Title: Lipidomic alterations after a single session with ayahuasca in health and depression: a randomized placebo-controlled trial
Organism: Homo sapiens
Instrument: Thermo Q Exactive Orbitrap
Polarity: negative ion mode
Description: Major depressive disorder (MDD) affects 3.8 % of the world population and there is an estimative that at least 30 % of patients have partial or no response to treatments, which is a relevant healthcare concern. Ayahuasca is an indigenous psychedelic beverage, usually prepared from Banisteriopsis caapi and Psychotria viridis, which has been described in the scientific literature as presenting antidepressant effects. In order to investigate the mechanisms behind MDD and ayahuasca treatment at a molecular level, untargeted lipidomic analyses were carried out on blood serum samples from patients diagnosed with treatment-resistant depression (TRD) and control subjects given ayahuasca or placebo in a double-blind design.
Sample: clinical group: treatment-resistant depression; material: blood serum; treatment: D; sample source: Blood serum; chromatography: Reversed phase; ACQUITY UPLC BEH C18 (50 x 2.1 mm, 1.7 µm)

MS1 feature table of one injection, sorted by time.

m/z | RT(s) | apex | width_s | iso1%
711.3042 | 587 | 1.0e5 | 4 | -
475.2548 | 587 | 8.9e4 | 5 | -
535.3861 | 588 | 1.3e5 | 15 | -
301.0107 | 588 | 9.0e4 | 9 | -
224.9930 | 589 | 1.6e5 | 43 | -
229.0450 | 589 | 1.3e5 | 8 | -
301.1294 | 589 | 1.2e5 | 12 | -
363.0427 | 589 | 1.2e5 | 5 | -
461.2402 | 589 | 1.1e5 | 5 | -
216.9163 | 590 | 1.4e5 | 12 | -
225.1133 | 590 | 1.3e5 | 28 | -
361.1871 | 590 | 1.2e5 | 12 | -
112.0017 | 590 | 1.1e5 | 11 | -
291.0078 | 590 | 1.0e5 | 9 | -
229.1444 | 590 | 9.9e4 | 8 | -
734.5541 | 591 | 1.7e5 | 14 | -
467.2863 | 591 | 1.6e5 | 9 | -
300.2627 | 591 | 1.6e5 | 43 | -
203.9827 | 591 | 1.5e5 | 25 | -
442.9799 | 591 | 1.4e5 | 25 | -
494.8999 | 591 | 1.1e5 | 9 | -
209.9690 | 592 | 1.7e5 | 45 | -
689.5578 | 592 | 1.6e5 | 4 | -
126.9050 | 592 | 1.5e5 | 45 | -
356.9648 | 592 | 1.4e5 | 32 | -
437.2762 | 592 | 1.3e5 | 7 | -
512.3316 | 592 | 1.3e5 | 15 | -
516.9354 | 592 | 1.1e5 | 4 | -
213.1134 | 592 | 8.8e4 | 4 | -
312.8991 | 592 | 8.5e4 | 9 | -
132.8679 | 592 | 2.5e5 | 8 | -
211.1340 | 592 | 1.7e5 | 17 | -
603.3064 | 592 | 1.4e5 | 7 | -
317.1972 | 592 | 1.1e5 | 6 | -
313.1293 | 592 | 1.1e5 | 8 | -
465.5744 | 592 | 9.4e4 | 4 | -
677.2910 | 592 | 8.9e4 | 4 | -
778.5874 | 593 | 3.4e5 | 8 | 66
802.2643 | 593 | 1.5e5 | 7 | -
221.0666 | 593 | 1.4e5 | 11 | -
490.2507 | 593 | 1.3e5 | 7 | -
403.2338 | 593 | 1.3e5 | 8 | -
125.0971 | 593 | 1.2e5 | 9 | -
173.0819 | 593 | 1.0e5 | 14 | -
171.0200 | 593 | 8.8e4 | 9 | -
353.3426 | 594 | 2.1e5 | 30 | -
186.1136 | 594 | 1.2e5 | 13 | -
819.3122 | 594 | 1.0e5 | 11 | -
418.9132 | 595 | 1.1e5 | 17 | -
459.2606 | 595 | 9.4e4 | 5 | -
217.0170 | 595 | 1.3e5 | 12 | -
407.2652 | 595 | 1.1e5 | 7 | -
407.2824 | 595 | 1.1e5 | 9 | -
311.2229 | 595 | 8.5e4 | 6 | -
826.5605 | 596 | 2.1e5 | 29 | -
371.2077 | 596 | 1.4e5 | 7 | -
279.0394 | 596 | 1.3e5 | 34 | -
200.1738 | 596 | 1.1e5 | 6 | -
283.1917 | 597 | 1.8e5 | 12 | -
227.1290 | 597 | 1.5e5 | 4 | -
239.0951 | 598 | 9.6e4 | 6 | -
681.3020 | 598 | 1.6e5 | 16 | -
603.3068 | 598 | 1.2e5 | 5 | -
252.9788 | 598 | 1.2e5 | 29 | -
270.2524 | 598 | 1.0e5 | 9 | -
866.5920 | 599 | 3.6e5 | 24 | 59
653.5842 | 599 | 2.4e5 | 14 | -
677.6089 | 599 | 1.1e5 | 6 | -
301.1293 | 599 | 1.1e5 | 6 | -
637.3060 | 600 | 1.6e5 | 30 | -
375.2026 | 600 | 1.6e5 | 25 | -
412.9507 | 600 | 1.4e5 | 8 | -
445.2438 | 600 | 1.3e5 | 14 | -
391.3156 | 600 | 1.2e5 | 4 | -
469.3116 | 600 | 1.0e5 | 4 | -
134.8651 | 600 | 8.5e4 | 3 | -
228.0453 | 600 | 2.7e5 | 31 | -
379.2523 | 600 | 1.5e5 | 7 | -
922.5795 | 601 | 3.4e5 | 41 | -
843.5859 | 601 | 1.8e5 | 13 | -
403.1971 | 601 | 1.3e5 | 9 | -
194.9887 | 601 | 1.2e5 | 3 | -
331.1764 | 602 | 1.6e5 | 6 | -
276.9315 | 602 | 1.3e5 | 3 | -
998.5651 | 602 | 1.2e5 | 13 | -
127.0400 | 602 | 1.1e5 | 12 | -
467.2864 | 603 | 1.9e5 | 11 | -
415.2337 | 603 | 2.0e5 | 25 | -
568.3544 | 603 | 1.7e5 | 6 | -
229.0448 | 603 | 1.6e5 | 12 | -
346.8786 | 603 | 1.5e5 | 12 | -
287.9116 | 603 | 1.4e5 | 20 | -
112.0016 | 603 | 1.1e5 | 6 | -
146.0248 | 604 | 2.2e5 | 33 | -
389.1819 | 604 | 1.7e5 | 9 | -
241.1809 | 604 | 1.6e5 | 9 | -
216.9887 | 604 | 1.4e5 | 17 | -
245.9970 | 604 | 1.4e5 | 8 | -
155.1078 | 604 | 1.3e5 | 5 | -
391.3059 | 604 | 1.2e5 | 5 | -
